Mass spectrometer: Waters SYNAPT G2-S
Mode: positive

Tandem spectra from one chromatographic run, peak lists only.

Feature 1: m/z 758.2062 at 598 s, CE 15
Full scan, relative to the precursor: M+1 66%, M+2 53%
m/z 147.0625: 28 | 207.0275: 26 | 207.0322: 25 | 221.0800: 74 | 281.0466: 100 | 282.0449: 43 | 283.0415: 20 | 326.9611: 27 | 341.0107: 57 | 342.0141: 21 | 355.0652: 24 | 431.3015: 30 | 758.1982: 31 | 758.2127: 21

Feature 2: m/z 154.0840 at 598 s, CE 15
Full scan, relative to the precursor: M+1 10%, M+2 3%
m/z 66.0323: 36 | 99.0436: 76 | 109.9427: 48 | 123.0786: 57 | 124.0936: 45 | 145.1138: 100 | 152.0586: 64 | 154.0816: 33

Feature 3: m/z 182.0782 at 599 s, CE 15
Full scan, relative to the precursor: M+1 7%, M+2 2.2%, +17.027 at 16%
m/z 64.0103: 62 | 92.8867: 51 | 98.0586: 50 | 106.0642: 95 | 110.0688: 100 | 114.0660: 56 | 126.0876: 68 | 127.0078: 63 | 153.1038: 54 | 163.1204: 81 | 163.8019: 63 | 165.0995: 83 | 165.1660: 53 | 168.0448: 97

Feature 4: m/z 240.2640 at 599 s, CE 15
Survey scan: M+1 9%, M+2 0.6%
m/z 107.0585: 40 | 107.0845: 46 | 114.8932: 70 | 123.0901: 42 | 124.1087: 45 | 138.9462: 44 | 150.0860: 66 | 153.0613: 51 | 154.0327: 56 | 184.1277: 36 | 196.0742: 54 | 208.0752: 36 | 210.0548: 38 | 240.2661: 100

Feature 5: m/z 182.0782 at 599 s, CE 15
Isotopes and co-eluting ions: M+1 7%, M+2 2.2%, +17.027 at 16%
m/z 88.0742: 48 | 100.1124: 29 | 106.0633: 100 | 120.0525: 27 | 137.9980: 67 | 150.0363: 45 | 154.0834: 40 | 156.0795: 68 | 158.9036: 43 | 163.0709: 43 | 173.9544: 30

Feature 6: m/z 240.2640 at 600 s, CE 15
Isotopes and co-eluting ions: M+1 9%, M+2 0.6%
m/z 109.0733: 50 | 119.0570: 55 | 124.0838: 40 | 133.0612: 39 | 135.0271: 72 | 135.0783: 37 | 180.0966: 47 | 181.1151: 45 | 186.0874: 51 | 194.9897: 47 | 208.0312: 48 | 214.7871: 100 | 222.1622: 52 | 240.2644: 75

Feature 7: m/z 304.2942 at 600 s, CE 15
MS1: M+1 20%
m/z 51.9450: 5 | 81.0521: 6 | 91.0528: 62 | 92.0565: 7 | 96.0903: 5 | 140.1158: 5 | 212.2336: 83 | 213.2387: 11 | 217.8711: 6 | 222.2502: 5 | 224.0509: 6 | 224.7792: 4 | 258.1407: 9 | 304.2947: 100

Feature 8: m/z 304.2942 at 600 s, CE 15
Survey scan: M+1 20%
m/z 91.0530: 49 | 92.0560: 7 | 134.9966: 4 | 181.0975: 3 | 204.0323: 3 | 212.2335: 66 | 213.2369: 20 | 287.0589: 3 | 304.2939: 100

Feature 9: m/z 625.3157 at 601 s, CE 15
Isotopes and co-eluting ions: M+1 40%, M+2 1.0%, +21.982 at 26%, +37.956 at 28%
m/z 258.0388: 28 | 393.1626: 33 | 467.1693: 40 | 481.9753: 27 | 490.1902: 31 | 511.2124: 37 | 512.2143: 32 | 525.8856: 45 | 540.1879: 57 | 557.2166: 100 | 579.4288: 28 | 591.2648: 53 | 592.2613: 39 | 608.2888: 35

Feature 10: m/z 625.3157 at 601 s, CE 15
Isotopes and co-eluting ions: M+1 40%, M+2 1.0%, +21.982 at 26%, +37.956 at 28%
m/z 308.0880: 44 | 344.1449: 46 | 401.1451: 43 | 431.1552: 39 | 484.2027: 45 | 525.8868: 61 | 526.8908: 40 | 529.2224: 53 | 529.2955: 39 | 530.2239: 51 | 540.2104: 69 | 557.2104: 100 | 574.2420: 41 | 591.2568: 41

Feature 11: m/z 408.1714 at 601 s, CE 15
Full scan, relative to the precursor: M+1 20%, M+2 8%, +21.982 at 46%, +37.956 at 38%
m/z 91.0536: 16 | 108.0881: 21 | 135.0769: 38 | 163.0724: 20 | 168.0974: 23 | 180.0981: 100 | 208.0931: 53 | 225.1214: 24 | 235.1023: 16 | 236.0838: 17 | 242.9227: 15 | 253.1095: 47 | 253.1156: 19 | 268.0551: 18

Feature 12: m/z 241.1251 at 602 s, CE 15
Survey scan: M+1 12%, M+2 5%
m/z 91.0525: 88 | 96.0683: 100 | 109.0740: 36 | 118.0719: 27 | 126.1001: 69 | 128.1082: 26 | 135.0565: 65 | 154.0712: 27 | 167.1178: 51 | 169.0845: 49 | 180.0832: 45 | 185.0800: 32 | 189.1118: 64 | 212.0986: 26

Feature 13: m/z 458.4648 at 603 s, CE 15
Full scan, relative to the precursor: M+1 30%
m/z 82.9013: 16 | 212.2309: 18 | 230.1098: 8 | 241.9527: 12 | 260.1463: 9 | 280.0794: 8 | 280.8690: 12 | 340.6697: 10 | 366.4019: 36 | 367.4008: 15 | 367.4085: 10 | 369.3079: 10 | 391.1328: 10 | 458.4619: 100

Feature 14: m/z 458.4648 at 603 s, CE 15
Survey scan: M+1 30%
m/z 91.0535: 6 | 105.0681: 7 | 151.0338: 10 | 154.0837: 9 | 212.2350: 47 | 216.1073: 6 | 234.1095: 9 | 279.1238: 13 | 321.0535: 6 | 366.4019: 64 | 367.4037: 6 | 388.1619: 13 | 401.6859: 8 | 458.4645: 100

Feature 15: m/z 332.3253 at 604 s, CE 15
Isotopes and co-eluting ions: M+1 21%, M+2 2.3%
m/z 91.0534: 18 | 92.0575: 4 | 240.2653: 48 | 241.2669: 9 | 332.3249: 100

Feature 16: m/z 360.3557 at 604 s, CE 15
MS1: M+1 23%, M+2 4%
m/z 91.0539: 18 | 135.0762: 3 | 181.0825: 3 | 268.2959: 58 | 269.2973: 13 | 342.2085: 2 | 360.3565: 100

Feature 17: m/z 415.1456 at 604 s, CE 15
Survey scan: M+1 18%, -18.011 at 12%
m/z 95.0848: 47 | 119.0837: 67 | 161.0952: 82 | 176.1079: 65 | 189.0894: 100 | 195.1179: 55 | 204.0964: 85 | 214.0796: 49 | 232.0923: 63 | 254.1681: 59 | 275.0065: 52 | 278.1356: 64 | 295.1253: 57 | 296.0515: 48

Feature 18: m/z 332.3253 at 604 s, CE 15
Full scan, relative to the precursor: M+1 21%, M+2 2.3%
m/z 91.0534: 24 | 240.2647: 47 | 241.2678: 9 | 332.3250: 100

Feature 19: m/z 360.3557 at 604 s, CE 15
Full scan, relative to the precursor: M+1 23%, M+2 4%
m/z 79.0529: 2 | 91.0524: 10 | 100.0725: 2 | 163.0727: 3 | 172.0171: 4 | 178.0813: 3 | 181.0786: 3 | 213.0491: 3 | 233.1994: 2 | 268.2947: 46 | 269.2958: 5 | 269.3010: 9 | 286.3037: 2 | 360.3565: 100

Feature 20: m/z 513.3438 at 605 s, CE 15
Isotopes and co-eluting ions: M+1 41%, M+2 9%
m/z 121.0984: 6 | 154.1203: 8 | 173.1231: 7 | 190.0855: 5 | 223.1504: 7 | 240.2645: 21 | 277.2603: 6 | 308.2182: 6 | 324.2105: 16 | 326.2260: 6 | 422.4632: 40 | 423.4647: 16 | 496.3391: 8 | 513.3445: 100

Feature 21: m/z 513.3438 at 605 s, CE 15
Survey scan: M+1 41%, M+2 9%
m/z 154.1196: 7 | 174.1360: 10 | 240.2649: 11 | 324.2068: 9 | 326.2265: 9 | 380.9044: 8 | 422.4596: 26 | 423.4687: 8 | 424.4710: 6 | 477.3166: 7 | 495.3254: 6 | 495.3346: 19 | 496.3371: 6 | 513.3434: 100

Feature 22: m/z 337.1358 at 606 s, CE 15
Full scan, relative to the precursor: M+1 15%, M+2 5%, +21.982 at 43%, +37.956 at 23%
m/z 52.9041: 5 | 81.0683: 6 | 98.0603: 12 | 154.0829: 100 | 155.0856: 12 | 156.0889: 9 | 163.8772: 9 | 166.8367: 5 | 173.0566: 6 | 182.0783: 45 | 205.9343: 6 | 241.0029: 5 | 279.1245: 6 | 320.2277: 5

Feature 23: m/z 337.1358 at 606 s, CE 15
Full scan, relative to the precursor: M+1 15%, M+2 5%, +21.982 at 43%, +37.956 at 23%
m/z 79.0518: 8 | 81.0684: 7 | 93.0679: 7 | 109.0641: 12 | 110.0683: 6 | 131.0730: 6 | 137.0582: 10 | 154.0833: 100 | 155.0837: 10 | 155.0895: 16 | 175.0695: 6 | 182.0785: 26 | 182.1401: 10 | 183.0853: 6

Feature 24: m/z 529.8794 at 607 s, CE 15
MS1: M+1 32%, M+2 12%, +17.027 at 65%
m/z 136.8270: 56 | 152.1479: 43 | 168.9012: 45 | 188.8915: 62 | 210.9606: 56 | 212.1049: 38 | 215.1236: 62 | 290.1089: 50 | 292.1900: 52 | 387.1559: 50 | 401.3196: 100 | 429.3167: 52 | 435.1570: 48 | 497.1960: 42

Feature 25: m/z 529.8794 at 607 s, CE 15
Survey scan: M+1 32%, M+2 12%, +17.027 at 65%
m/z 135.0909: 63 | 187.0939: 57 | 194.0784: 67 | 211.7822: 95 | 284.9094: 58 | 287.1530: 59 | 344.0882: 57 | 400.1658: 87 | 414.1558: 57 | 421.9261: 96 | 422.1892: 69 | 458.2532: 60 | 461.9703: 100 | 494.5992: 62

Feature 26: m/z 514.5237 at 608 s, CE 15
m/z 98.0586: 13 | 142.8330: 13 | 154.1173: 12 | 173.1252: 45 | 173.1299: 16 | 187.1414: 60 | 240.2629: 36 | 316.7775: 11 | 324.2110: 35 | 341.7000: 13 | 422.4633: 72 | 423.4678: 22 | 496.3348: 12 | 514.5239: 100

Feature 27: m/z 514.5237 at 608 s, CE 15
m/z 124.1106: 9 | 173.0592: 7 | 173.1232: 27 | 174.1365: 8 | 181.2211: 10 | 187.1410: 55 | 188.1421: 8 | 226.2460: 11 | 228.0877: 7 | 240.2642: 17 | 324.2086: 8 | 422.4610: 43 | 423.4662: 19 | 514.5250: 100

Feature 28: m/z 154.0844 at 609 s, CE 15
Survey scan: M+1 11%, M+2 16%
m/z 65.9021: 32 | 74.9300: 33 | 99.0667: 100 | 110.0710: 69 | 115.0522: 45 | 128.0613: 67

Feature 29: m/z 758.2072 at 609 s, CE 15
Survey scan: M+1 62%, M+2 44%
m/z 147.0617: 15 | 221.0788: 16 | 266.9917: 15 | 281.0448: 100 | 282.0458: 30 | 283.0467: 20 | 341.0134: 49 | 342.0149: 19 | 355.0637: 22 | 415.0291: 15 | 503.0999: 22 | 504.0973: 27 | 758.2007: 24 | 758.2180: 22

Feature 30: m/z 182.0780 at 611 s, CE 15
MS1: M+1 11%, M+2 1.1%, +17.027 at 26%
m/z 81.0690: 100 | 84.0437: 74 | 111.0801: 69 | 137.9659: 50 | 154.0816: 81

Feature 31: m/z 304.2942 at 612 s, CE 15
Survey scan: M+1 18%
m/z 79.0532: 3 | 91.0529: 41 | 92.0559: 4 | 121.0640: 3 | 124.0717: 4 | 172.0906: 2 | 176.7840: 4 | 212.2330: 48 | 213.2359: 10 | 226.1022: 3 | 227.0204: 2 | 275.9087: 3 | 289.2233: 2 | 304.2940: 100

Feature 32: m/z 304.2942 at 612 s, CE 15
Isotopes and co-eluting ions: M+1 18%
m/z 81.0690: 5 | 91.0530: 47 | 92.9994: 6 | 125.8625: 3 | 172.0172: 5 | 212.2332: 65 | 213.2357: 10 | 219.7809: 4 | 304.2941: 100

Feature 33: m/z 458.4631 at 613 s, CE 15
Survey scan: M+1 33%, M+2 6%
m/z 109.0645: 7 | 154.0851: 10 | 163.0724: 9 | 191.8178: 8 | 198.2143: 10 | 211.0742: 7 | 212.2347: 19 | 234.1113: 14 | 278.1357: 11 | 307.1248: 9 | 339.1187: 8 | 366.3922: 14 | 366.4030: 39 | 458.4648: 100

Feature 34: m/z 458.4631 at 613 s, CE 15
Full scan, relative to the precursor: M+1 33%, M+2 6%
m/z 110.0684: 19 | 120.0782: 24 | 133.0622: 14 | 212.2329: 46 | 220.0982: 13 | 280.1292: 12 | 303.1282: 14 | 357.0969: 12 | 366.3958: 47 | 366.4048: 65 | 367.4045: 30 | 376.1447: 14 | 407.9848: 17 | 458.4607: 100

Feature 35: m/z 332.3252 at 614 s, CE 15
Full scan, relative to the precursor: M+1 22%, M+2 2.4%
m/z 91.0531: 20 | 240.2637: 42 | 241.2685: 7 | 332.3250: 100

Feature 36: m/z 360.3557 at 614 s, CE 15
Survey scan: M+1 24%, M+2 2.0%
m/z 91.0528: 13 | 119.0858: 3 | 153.0894: 3 | 194.7818: 3 | 226.1009: 3 | 268.2932: 61 | 269.2992: 8 | 269.3055: 5 | 270.2970: 3 | 271.1323: 3 | 360.3553: 100

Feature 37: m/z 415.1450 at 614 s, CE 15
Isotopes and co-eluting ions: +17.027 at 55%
m/z 96.0435: 53 | 122.0565: 44 | 133.1001: 62 | 145.0996: 45 | 189.0871: 46 | 193.0846: 46 | 204.0942: 48 | 204.1009: 82 | 206.1127: 60 | 225.0306: 46 | 232.0888: 44 | 238.1075: 100 | 242.0430: 47 | 296.0729: 85

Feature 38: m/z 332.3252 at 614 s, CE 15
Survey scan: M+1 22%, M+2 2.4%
m/z 91.0534: 25 | 92.0562: 3 | 240.2637: 48 | 241.2678: 9 | 332.3247: 100

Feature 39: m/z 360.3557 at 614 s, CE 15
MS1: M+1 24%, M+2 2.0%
m/z 58.0660: 5 | 91.0527: 19 | 92.0542: 2 | 105.0662: 3 | 126.0881: 2 | 150.0908: 3 | 176.8201: 2 | 231.0943: 2 | 268.2956: 41 | 269.2992: 10 | 319.0930: 2 | 328.1275: 2 | 343.1438: 2 | 360.3556: 100

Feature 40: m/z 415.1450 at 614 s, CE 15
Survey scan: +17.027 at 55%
m/z 123.0627: 37 | 130.0630: 50 | 176.1046: 35 | 189.0879: 38 | 203.0757: 32 | 204.0972: 100 | 205.1021: 38 | 220.1690: 26 | 232.0921: 43 | 236.0899: 26 | 269.0674: 27 | 280.1144: 38 | 368.1534: 82 | 397.0581: 30

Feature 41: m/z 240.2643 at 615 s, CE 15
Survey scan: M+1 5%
m/z 63.0202: 46 | 91.0523: 52 | 95.0484: 50 | 96.0415: 48 | 103.0218: 50 | 107.0809: 82 | 109.0736: 46 | 110.0595: 55 | 131.0145: 100 | 173.0929: 59 | 182.9552: 55 | 199.0175: 57 | 206.0916: 64 | 229.0328: 59

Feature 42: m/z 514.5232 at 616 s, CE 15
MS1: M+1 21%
m/z 154.1203: 13 | 187.1413: 20 | 222.0540: 6 | 226.2498: 18 | 240.2670: 11 | 257.1879: 8 | 293.1478: 8 | 374.1382: 6 | 400.1375: 7 | 422.4610: 61 | 423.4665: 11 | 424.0846: 8 | 474.8745: 6 | 514.5252: 100

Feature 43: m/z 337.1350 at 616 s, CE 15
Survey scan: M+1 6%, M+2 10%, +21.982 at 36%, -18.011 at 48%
m/z 72.9063: 28 | 109.0639: 13 | 126.0532: 13 | 137.0587: 9 | 154.0825: 100 | 155.0864: 11 | 165.0161: 8 | 182.0804: 27 | 183.0814: 24 | 189.0557: 12 | 210.9474: 10 | 217.1198: 11 | 225.1702: 12 | 301.0506: 12

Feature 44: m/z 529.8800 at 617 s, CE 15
m/z 156.8240: 48 | 251.9901: 43 | 267.0768: 67 | 300.0310: 100 | 322.7958: 50 | 333.1373: 43 | 344.1328: 47 | 350.4220: 45 | 354.7300: 45 | 361.1458: 56 | 396.1442: 43 | 429.1786: 62 | 444.5410: 72 | 503.0622: 46

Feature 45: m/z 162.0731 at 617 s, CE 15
m/z 69.0443: 100 | 78.9266: 67 | 121.0767: 56 | 146.9282: 51

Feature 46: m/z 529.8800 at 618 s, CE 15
m/z 126.0836: 53 | 172.1308: 52 | 220.1275: 58 | 253.0497: 58 | 253.9887: 49 | 356.1658: 100 | 396.1314: 49 | 450.6862: 60 | 456.2060: 67 | 477.1920: 50 | 481.2496: 50 | 502.3238: 62 | 512.1812: 55 | 528.1226: 74

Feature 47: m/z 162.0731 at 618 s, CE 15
m/z 94.0252: 50 | 106.0629: 24 | 119.0346: 26 | 120.1367: 39 | 149.0774: 50 | 155.0042: 100

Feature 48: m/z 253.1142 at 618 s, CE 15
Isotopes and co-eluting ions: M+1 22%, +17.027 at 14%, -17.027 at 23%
m/z 60.8906: 60 | 62.9762: 34 | 64.9524: 100 | 90.8954: 55 | 103.0531: 39 | 129.8906: 32 | 151.9754: 50 | 152.1036: 50 | 156.8058: 36 | 164.1878: 67 | 170.0583: 35 | 180.0985: 54 | 194.0785: 44 | 218.0984: 39

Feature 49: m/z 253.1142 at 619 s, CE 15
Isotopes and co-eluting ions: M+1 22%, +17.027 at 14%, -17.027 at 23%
m/z 67.0531: 53 | 119.0831: 77 | 125.0881: 49 | 133.9906: 43 | 145.0099: 61 | 180.0972: 100 | 180.1370: 48 | 182.9501: 77 | 190.0831: 67 | 200.0702: 80 | 204.9252: 55 | 211.0228: 41 | 220.0849: 47 | 220.1047: 45

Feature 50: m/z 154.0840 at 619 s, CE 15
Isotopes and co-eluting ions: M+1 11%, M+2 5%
m/z 54.0431: 60 | 69.0963: 23 | 76.8953: 90 | 78.9498: 35 | 94.0641: 36 | 94.0891: 34 | 110.0722: 18 | 122.0650: 25 | 124.0765: 39 | 129.0658: 19 | 134.9512: 100 | 138.0999: 29 | 139.0932: 40 | 143.8126: 31

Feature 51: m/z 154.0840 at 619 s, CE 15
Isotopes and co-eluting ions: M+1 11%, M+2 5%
m/z 52.2237: 24 | 75.3298: 56 | 93.4770: 21 | 129.2872: 34 | 136.0719: 31 | 146.4349: 20 | 154.0843: 100

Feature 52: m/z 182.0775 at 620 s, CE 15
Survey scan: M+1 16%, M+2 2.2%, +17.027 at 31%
m/z 93.0437: 29 | 93.0561: 33 | 95.0551: 25 | 108.0812: 69 | 140.0686: 100 | 153.1055: 33 | 162.9817: 33 | 167.0654: 35

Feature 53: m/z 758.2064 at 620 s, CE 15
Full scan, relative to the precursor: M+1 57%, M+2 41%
m/z 207.0296: 31 | 208.0288: 16 | 221.0785: 21 | 238.0457: 16 | 281.0447: 100 | 282.0428: 25 | 326.9592: 21 | 341.0069: 35 | 341.0167: 18 | 343.0050: 19 | 425.2620: 20 | 468.3633: 16 | 503.0980: 24 | 758.2070: 45

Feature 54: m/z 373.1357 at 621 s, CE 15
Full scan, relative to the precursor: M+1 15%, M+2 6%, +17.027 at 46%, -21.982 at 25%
m/z 85.8628: 66 | 94.0756: 100 | 134.0923: 80 | 135.0062: 75 | 154.0466: 64 | 162.9831: 64 | 180.0977: 72 | 200.8039: 95 | 213.1119: 67 | 251.9210: 61 | 266.9983: 87 | 277.0661: 67 | 320.1437: 77 | 342.0094: 67

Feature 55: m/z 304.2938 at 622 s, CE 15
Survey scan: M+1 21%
m/z 50.0517: 3 | 58.0645: 7 | 91.0526: 57 | 92.0572: 7 | 172.1030: 4 | 180.0020: 3 | 190.9512: 3 | 212.2327: 68 | 213.2360: 19 | 279.9152: 4 | 298.9432: 4 | 304.2946: 100

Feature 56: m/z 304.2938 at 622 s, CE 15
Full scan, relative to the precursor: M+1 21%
m/z 58.0640: 4 | 91.0528: 43 | 147.0096: 4 | 212.2331: 78 | 213.2372: 9 | 245.1264: 3 | 261.1241: 4 | 304.2939: 100

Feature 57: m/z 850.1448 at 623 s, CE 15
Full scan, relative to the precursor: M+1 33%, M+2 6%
m/z 83.0472: 10 | 136.0583: 9 | 261.1220: 44 | 262.1264: 9 | 343.1622: 100 | 344.1660: 14 | 345.1564: 5 | 410.0178: 5 | 428.0246: 16 | 850.1462: 31

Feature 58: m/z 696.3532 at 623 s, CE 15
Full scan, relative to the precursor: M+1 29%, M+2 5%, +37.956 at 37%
m/z 341.0074: 33 | 522.2158: 39 | 537.2198: 35 | 565.2207: 35 | 582.2516: 52 | 592.2371: 37 | 610.2253: 35 | 611.2145: 40 | 611.2292: 46 | 628.2380: 41 | 628.2529: 100 | 645.2769: 43 | 662.3030: 53 | 679.3331: 41

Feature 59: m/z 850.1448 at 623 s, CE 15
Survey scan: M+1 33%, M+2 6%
m/z 83.0480: 14 | 136.0590: 11 | 159.0549: 4 | 241.0949: 6 | 261.1223: 55 | 262.1265: 5 | 343.1622: 100 | 344.1662: 20 | 345.1630: 10 | 428.0294: 23 | 429.0312: 6 | 850.1489: 29

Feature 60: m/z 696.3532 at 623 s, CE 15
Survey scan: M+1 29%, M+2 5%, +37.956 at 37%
m/z 563.2753: 65 | 565.2312: 64 | 593.2079: 83 | 600.2510: 71 | 611.2228: 69 | 628.2451: 100 | 628.2592: 84 | 645.2826: 70 | 646.2791: 78 | 656.9459: 83 | 662.2924: 85 | 663.3134: 75 | 679.3213: 91 | 679.3531: 72

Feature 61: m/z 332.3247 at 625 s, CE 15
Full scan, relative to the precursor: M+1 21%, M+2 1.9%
m/z 91.0527: 20 | 240.2646: 50 | 241.2676: 9 | 332.3242: 100

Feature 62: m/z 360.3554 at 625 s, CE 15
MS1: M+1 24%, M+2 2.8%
m/z 91.0528: 10 | 140.0698: 2 | 150.0869: 2 | 151.0522: 3 | 213.2684: 2 | 268.2944: 37 | 269.3006: 9 | 270.2958: 3 | 278.9393: 3 | 289.1569: 4 | 325.1490: 2 | 328.1451: 2 | 347.7368: 2 | 360.3561: 100

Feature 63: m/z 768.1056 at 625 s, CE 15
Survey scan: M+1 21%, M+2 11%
m/z 136.0557: 5 | 136.0594: 17 | 184.0919: 5 | 243.1071: 7 | 261.1213: 100 | 262.1240: 17 | 263.1148: 5 | 428.0288: 26 | 768.1094: 24

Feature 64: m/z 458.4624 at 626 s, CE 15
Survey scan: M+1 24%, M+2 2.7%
m/z 138.1010: 8 | 212.2322: 18 | 212.2389: 7 | 234.0441: 8 | 278.1347: 8 | 362.1080: 7 | 366.4032: 19 | 367.4012: 12 | 389.6598: 8 | 402.1353: 8 | 430.6545: 8 | 438.4970: 9 | 448.6519: 7 | 458.4645: 100

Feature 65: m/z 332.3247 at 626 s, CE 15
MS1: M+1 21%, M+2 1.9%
m/z 91.0528: 18 | 240.2645: 54 | 241.2675: 10 | 332.3244: 100

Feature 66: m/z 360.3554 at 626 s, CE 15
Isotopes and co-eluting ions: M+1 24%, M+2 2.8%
m/z 91.0527: 11 | 92.0551: 2 | 93.0576: 2 | 178.0853: 3 | 195.0918: 2 | 221.0817: 2 | 254.0981: 4 | 259.1036: 4 | 268.2956: 43 | 269.2981: 9 | 270.1064: 2 | 320.0986: 2 | 344.1064: 2 | 360.3553: 100

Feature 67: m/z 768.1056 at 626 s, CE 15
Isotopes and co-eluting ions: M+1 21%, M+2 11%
m/z 132.0462: 4 | 136.0598: 25 | 159.0562: 6 | 243.1117: 7 | 261.1223: 100 | 262.1243: 18 | 410.0156: 6 | 428.0286: 29 | 429.0345: 7 | 768.1053: 25

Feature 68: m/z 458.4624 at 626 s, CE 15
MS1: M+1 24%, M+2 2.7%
m/z 112.0862: 8 | 184.0032: 10 | 212.2325: 35 | 212.2379: 8 | 239.9494: 8 | 251.1385: 9 | 278.1357: 8 | 307.1262: 9 | 366.3956: 12 | 366.4032: 37 | 367.4039: 14 | 438.9409: 8 | 441.1927: 8 | 458.4633: 100

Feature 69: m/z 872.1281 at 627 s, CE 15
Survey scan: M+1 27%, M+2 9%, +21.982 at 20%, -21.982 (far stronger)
m/z 253.0954: 21 | 261.1218: 57 | 263.0769: 73 | 312.0414: 14 | 330.0561: 55 | 334.0226: 21 | 343.1618: 90 | 445.1086: 68 | 450.0078: 14 | 463.1150: 29 | 850.1466: 60 | 851.1472: 17 | 872.1180: 58 | 872.1323: 100

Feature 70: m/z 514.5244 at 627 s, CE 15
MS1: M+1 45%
m/z 173.1224: 6 | 187.1384: 32 | 188.1439: 8 | 240.2603: 15 | 241.2712: 9 | 268.0877: 6 | 280.0905: 5 | 321.1553: 10 | 392.1136: 7 | 422.4625: 34 | 423.4684: 15 | 431.6721: 7 | 514.5207: 100 | 514.5308: 39

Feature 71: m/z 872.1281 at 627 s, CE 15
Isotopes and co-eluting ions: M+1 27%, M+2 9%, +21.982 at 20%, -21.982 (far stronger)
m/z 253.0936: 30 | 261.1207: 59 | 263.0764: 51 | 312.0408: 28 | 330.0533: 54 | 343.1613: 100 | 344.1627: 18 | 365.1435: 28 | 366.1465: 8 | 445.1070: 45 | 450.0073: 12 | 463.1183: 59 | 464.1203: 10 | 872.1291: 79

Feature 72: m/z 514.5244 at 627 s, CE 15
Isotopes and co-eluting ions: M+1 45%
m/z 77.0065: 10 | 130.0480: 11 | 154.1201: 11 | 156.1333: 9 | 187.1405: 27 | 226.2419: 7 | 240.2603: 9 | 240.2675: 21 | 243.9275: 7 | 252.1629: 7 | 326.2292: 7 | 422.4659: 24 | 424.4615: 7 | 514.5234: 100

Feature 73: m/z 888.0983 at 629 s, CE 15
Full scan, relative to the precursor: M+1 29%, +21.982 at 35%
m/z 261.1234: 41 | 330.0554: 30 | 343.1627: 100 | 462.0825: 19 | 479.0849: 55 | 559.0477: 19 | 729.0449: 29 | 790.1265: 31 | 850.1414: 83 | 850.1594: 54 | 851.1434: 57 | 864.7464: 33 | 872.1331: 21 | 888.0981: 97

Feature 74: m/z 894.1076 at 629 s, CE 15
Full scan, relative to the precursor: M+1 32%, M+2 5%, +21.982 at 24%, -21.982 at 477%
m/z 136.0601: 13 | 261.1234: 22 | 263.0758: 29 | 334.0296: 31 | 343.1621: 11 | 383.1525: 21 | 445.1060: 45 | 467.0890: 14 | 471.9907: 26 | 485.0954: 13 | 565.0639: 19 | 735.4072: 19 | 878.0720: 13 | 894.1072: 100

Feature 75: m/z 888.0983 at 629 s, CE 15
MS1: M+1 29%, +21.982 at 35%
m/z 261.1173: 16 | 261.1221: 38 | 279.0482: 9 | 307.7794: 12 | 312.0424: 10 | 330.0559: 17 | 343.1616: 36 | 344.1620: 11 | 397.0426: 10 | 461.0713: 15 | 461.0827: 12 | 479.0842: 43 | 830.0356: 10 | 888.0979: 100

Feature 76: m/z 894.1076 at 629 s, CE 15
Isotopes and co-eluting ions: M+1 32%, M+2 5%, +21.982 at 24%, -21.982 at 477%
m/z 336.9384: 28 | 363.0621: 11 | 365.1458: 10 | 445.1017: 29 | 445.1149: 10 | 446.1094: 12 | 453.9846: 14 | 468.0817: 15 | 471.9892: 12 | 485.0956: 13 | 565.0630: 11 | 661.0873: 21 | 826.5679: 11 | 894.1098: 100

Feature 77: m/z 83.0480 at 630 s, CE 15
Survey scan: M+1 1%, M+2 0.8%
m/z 51.5393: 75 | 65.4610: 100 | 75.2364: 72

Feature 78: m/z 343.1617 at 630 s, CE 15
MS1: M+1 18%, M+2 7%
m/z 56.0244: 24 | 95.0831: 13 | 173.1184: 17 | 181.0144: 14 | 211.1979: 22 | 240.2239: 18 | 259.7883: 15 | 261.1218: 100 | 263.1224: 21 | 296.2676: 14 | 306.1646: 14 | 325.8963: 18 | 337.8004: 13 | 343.1611: 24

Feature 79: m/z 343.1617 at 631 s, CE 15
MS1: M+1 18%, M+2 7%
m/z 133.0506: 16 | 136.1088: 9 | 142.0836: 16 | 148.0043: 9 | 175.0516: 14 | 184.0939: 12 | 198.9142: 9 | 240.2316: 11 | 241.2341: 10 | 247.1667: 9 | 251.9459: 9 | 261.1219: 100 | 262.1272: 28 | 280.0135: 8

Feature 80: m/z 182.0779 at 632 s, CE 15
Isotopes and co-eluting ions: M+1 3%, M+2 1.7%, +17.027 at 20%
m/z 95.0594: 46 | 98.0572: 75 | 98.9610: 77 | 106.0646: 92 | 111.0792: 38 | 121.0351: 42 | 121.0424: 81 | 137.0837: 33 | 150.0319: 33 | 154.0856: 58 | 157.0574: 33 | 166.0656: 83 | 166.1553: 69 | 167.9355: 100

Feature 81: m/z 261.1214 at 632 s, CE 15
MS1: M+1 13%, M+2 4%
m/z 69.0669: 78 | 72.0442: 73 | 93.0702: 67 | 121.0737: 100 | 132.0453: 78 | 142.0836: 61 | 145.0079: 43 | 149.0234: 67 | 161.0219: 55 | 170.0755: 71 | 191.0008: 49 | 209.0874: 49 | 233.1100: 43 | 236.0683: 43

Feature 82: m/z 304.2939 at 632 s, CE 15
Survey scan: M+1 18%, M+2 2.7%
m/z 51.9147: 5 | 91.0537: 37 | 92.0564: 6 | 172.0659: 4 | 172.1690: 4 | 174.8195: 4 | 212.2331: 53 | 213.2348: 15 | 228.2796: 4 | 247.1977: 4 | 261.0388: 4 | 265.0275: 8 | 281.0386: 5 | 304.2933: 100

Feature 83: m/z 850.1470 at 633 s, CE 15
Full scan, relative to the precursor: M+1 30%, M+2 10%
m/z 83.0482: 6 | 136.0596: 10 | 261.1219: 45 | 262.1247: 4 | 343.1620: 100 | 344.1649: 16 | 345.1601: 4 | 428.0279: 21 | 850.1463: 46

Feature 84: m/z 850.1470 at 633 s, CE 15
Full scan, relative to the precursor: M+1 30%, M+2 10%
m/z 83.0480: 6 | 136.0595: 11 | 261.1218: 43 | 262.1245: 5 | 343.1620: 100 | 344.1652: 18 | 345.1603: 5 | 428.0284: 23 | 850.1479: 45

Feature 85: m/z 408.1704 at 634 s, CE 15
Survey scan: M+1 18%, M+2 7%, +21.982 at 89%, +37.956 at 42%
m/z 117.0686: 33 | 119.0803: 29 | 122.1196: 29 | 126.1250: 40 | 135.0776: 46 | 136.0528: 58 | 180.0995: 100 | 180.1340: 32 | 181.0986: 65 | 190.0798: 28 | 236.0862: 28 | 238.9483: 34 | 253.1135: 36 | 373.1966: 30

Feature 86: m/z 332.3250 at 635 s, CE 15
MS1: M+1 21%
m/z 91.0535: 24 | 92.0565: 4 | 240.2639: 61 | 241.2679: 10 | 332.3260: 100

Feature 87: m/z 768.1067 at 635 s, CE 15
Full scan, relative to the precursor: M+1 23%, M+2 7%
m/z 136.0594: 12 | 243.1117: 6 | 261.1212: 100 | 262.1249: 13 | 263.1173: 7 | 410.0199: 7 | 428.0280: 20 | 768.1078: 23

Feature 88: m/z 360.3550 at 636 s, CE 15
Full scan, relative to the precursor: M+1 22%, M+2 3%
m/z 79.0528: 2 | 91.0523: 18 | 92.0569: 2 | 124.0753: 2 | 137.0940: 2 | 159.0882: 2 | 178.0817: 3 | 181.0843: 2 | 223.1153: 3 | 268.2953: 46 | 269.2994: 8 | 360.3541: 100

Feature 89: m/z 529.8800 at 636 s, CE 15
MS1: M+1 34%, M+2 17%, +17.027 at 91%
m/z 129.1104: 100 | 154.1197: 62 | 156.9599: 60 | 192.1009: 60 | 203.1643: 63 | 228.0635: 54 | 244.1262: 60 | 269.1197: 56 | 373.1421: 57 | 374.3833: 56 | 393.1374: 62 | 463.1575: 70 | 472.0881: 68 | 497.1338: 93

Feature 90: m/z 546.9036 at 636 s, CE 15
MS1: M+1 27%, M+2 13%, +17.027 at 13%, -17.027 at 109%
m/z 111.0409: 54 | 173.0563: 40 | 193.1346: 37 | 329.0734: 41 | 360.1527: 72 | 427.8531: 35 | 466.6851: 100 | 486.6660: 39 | 499.2078: 91 | 514.2166: 36 | 530.8839: 42 | 531.8860: 44 | 533.3236: 44 | 542.5546: 70

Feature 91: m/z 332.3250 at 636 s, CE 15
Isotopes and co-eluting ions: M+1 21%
m/z 91.0530: 17 | 92.0565: 2 | 240.2641: 48 | 241.2675: 7 | 332.3257: 100
